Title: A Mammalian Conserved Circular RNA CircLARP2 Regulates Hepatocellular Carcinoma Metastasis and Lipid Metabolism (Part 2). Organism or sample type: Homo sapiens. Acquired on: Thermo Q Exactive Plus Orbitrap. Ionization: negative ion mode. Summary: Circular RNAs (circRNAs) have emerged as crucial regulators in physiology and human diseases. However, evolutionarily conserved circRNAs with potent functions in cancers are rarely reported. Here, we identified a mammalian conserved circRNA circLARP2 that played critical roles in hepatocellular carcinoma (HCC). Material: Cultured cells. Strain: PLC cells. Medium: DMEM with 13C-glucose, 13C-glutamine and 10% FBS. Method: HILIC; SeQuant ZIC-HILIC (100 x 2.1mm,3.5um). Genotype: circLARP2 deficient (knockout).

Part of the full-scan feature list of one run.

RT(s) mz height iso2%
591 100.933 2.3e7 -
591 158.975 3.2e6 3
591 101.934 3.1e6 -
591 116.928 1.2e6 -
592 130.944 3.7e6 3
592 112.986 3.1e6 1
601 180.973 1.8e6 -
601 452.923 1.0e6 -
602 316.948 2.9e6 2
602 384.935 1.5e6 -
602 248.960 4.3e6 -
606 744.556 2.5e6 31
611 816.614 1.4e6 22
614 115.921 1.2e7 -
614 158.975 6.3e6 -
614 116.921 1.5e6 5
616 588.898 2.0e6 -
616 656.885 1.1e6 -
622 728.561 9.9e5 -
632 100.933 5.4e7 -
632 112.986 1.7e7 -
632 248.960 1.4e7 -
632 316.948 1.2e7 -
632 130.944 9.6e6 -
632 101.934 6.8e6 -
632 656.885 2.1e6 -
632 102.932 1.7e6 -
632 116.921 1.6e6 -
633 588.898 4.1e6 5
633 198.931 1.7e6 -
633 384.935 6.8e6 -
633 520.910 5.1e6 4
633 306.919 1.6e6 34
633 238.932 1.5e6 30
633 131.944 1.2e6 -
633 452.923 6.3e6 -
633 724.873 1.4e6 -
634 180.973 5.2e6 -
638 857.676 1.4e6 36
648 130.944 8.7e6 -
648 131.944 9.9e5 -
649 101.934 5.9e6 -
649 102.932 1.6e6 -
649 198.931 1.4e6 -
653 116.921 1.5e6 -
658 692.620 1.3e6 52
659 131.944 1.0e6 -
666 102.957 9.8e5 -
669 384.935 8.5e6 -
669 452.923 8.1e6 -
669 520.910 6.5e6 4
669 588.898 5.2e6 -
669 656.885 3.0e6 -
669 306.919 2.3e6 -
669 724.873 2.1e6 -
669 238.932 1.9e6 -
669 578.869 1.3e6 -
669 510.881 1.2e6 -
670 792.860 1.4e6 -
672 442.894 1.3e6 -
672 374.906 1.3e6 -
672 131.944 1.0e6 -
679 116.921 1.4e6 -
689 129.976 1.0e6 -
689 102.957 1.3e6 -
693 116.921 1.1e6 -
696 129.976 1.0e6 -
699 116.921 1.2e6 -
700 112.986 2.3e7 -
700 102.932 1.2e6 -
700 129.976 1.1e6 -
701 465.304 2.5e6 6
704 102.932 1.3e6 -
707 116.921 9.8e5 -
710 656.885 4.2e6 -
711 102.932 1.1e6 -
713 102.932 9.4e5 -
715 238.932 2.2e6 -
715 442.894 1.6e6 -
715 129.976 9.9e5 -
715 116.921 9.3e5 -
720 102.932 9.7e5 -
722 306.919 2.6e6 -
722 578.869 1.5e6 -
722 374.906 1.5e6 -
722 116.921 1.0e6 -
722 102.932 1.0e6 -
725 102.932 1.0e6 -
727 129.976 1.1e6 -
727 510.881 1.5e6 -
728 102.932 9.9e5 -
732 249.964 1.0e6 -
732 452.923 1.0e7 -
732 588.898 7.0e6 -
732 180.973 7.0e6 -
732 792.861 1.8e6 -
732 860.848 1.2e6 -
732 129.976 1.2e6 -
735 248.960 2.0e7 -
735 316.948 1.7e7 -
735 384.935 1.0e7 -
735 520.910 8.6e6 -
735 724.873 2.6e6 -
735 646.857 1.2e6 -
740 102.932 9.8e5 -
756 116.921 1.0e6 -
761 886.545 5.8e6 36
761 883.535 3.0e6 -
763 884.538 1.6e6 -
765 116.921 9.8e5 -
765 870.563 1.1e6 -
766 857.519 1.4e6 -
766 861.532 9.2e5 -
771 860.529 1.8e6 -
771 872.569 9.6e5 -
771 868.556 9.5e5 -
790 773.533 1.4e6 39
790 862.545 1.2e6 -
790 779.554 1.1e6 50
809 116.921 1.1e6 -
813 156.895 1.6e6 -
813 164.895 1.0e6 -
814 161.894 1.0e6 -
815 162.893 2.5e6 -
815 159.894 1.8e6 -
815 102.932 1.5e6 -
815 116.921 1.3e6 -
816 160.892 1.8e6 -
817 170.910 1.1e6 -
817 885.551 9.9e6 51
817 181.054 9.2e6 -
817 888.561 8.3e6 51
817 897.591 4.9e6 -
817 898.594 4.9e6 94
817 895.584 4.0e6 -
817 896.587 3.8e6 -
817 902.607 3.1e6 -
817 893.577 2.7e6 -
817 894.581 2.6e6 -
817 197.049 2.3e6 -
817 195.033 1.8e6 -
817 176.909 1.7e6 -
817 174.908 1.1e6 -
817 173.909 1.1e6 -
817 956.548 1.1e6 -
817 158.893 1.0e6 -
819 864.561 2.6e6 -
819 904.614 1.5e6 -
819 861.551 1.4e6 -
819 866.567 1.2e6 -
819 116.921 1.1e6 -
820 588.898 3.2e6 -
820 656.885 1.6e6 -
820 865.564 1.3e6 -
820 953.538 1.1e6 -
820 112.985 2.2e7 -
822 248.960 1.5e7 2
822 316.948 1.2e7 2
822 384.935 6.6e6 -
822 452.923 5.7e6 3
822 520.910 4.3e6 4
822 180.973 5.7e6 -
823 109.052 9.8e5 -
823 217.952 1.9e6 -
823 173.962 1.2e6 -
823 245.984 1.2e6 -
823 536.884 9.5e5 -
825 226.966 7.6e6 16
825 294.953 4.3e6 13
825 396.891 4.1e6 -
825 362.941 3.5e6 13
825 398.886 1.6e6 11
825 464.878 1.2e6 -
825 158.978 2.1e7 2
825 114.989 4.5e6 13
825 328.904 4.2e6 37
825 159.979 2.6e6 -
825 260.916 2.6e6 -
825 442.884 1.4e6 47
825 130.983 1.4e6 -
825 144.999 1.4e6 -
825 173.030 9.8e5 -
825 262.912 9.8e5 -
825 148.939 9.4e5 -
825 192.929 7.4e6 40
825 146.923 7.2e6 39
825 306.909 4.5e6 -
825 272.959 3.7e6 27
825 292.930 1.2e6 43
826 102.933 3.1e6 -
826 143.924 9.2e5 -
826 104.929 1.3e6 -
826 340.859 2.6e6 -
826 458.862 2.5e6 38
826 328.876 2.5e6 -
826 342.855 2.1e6 30
826 310.931 2.0e6 -
826 538.805 1.6e6 69
826 378.918 1.4e6 -
826 356.924 1.2e6 11
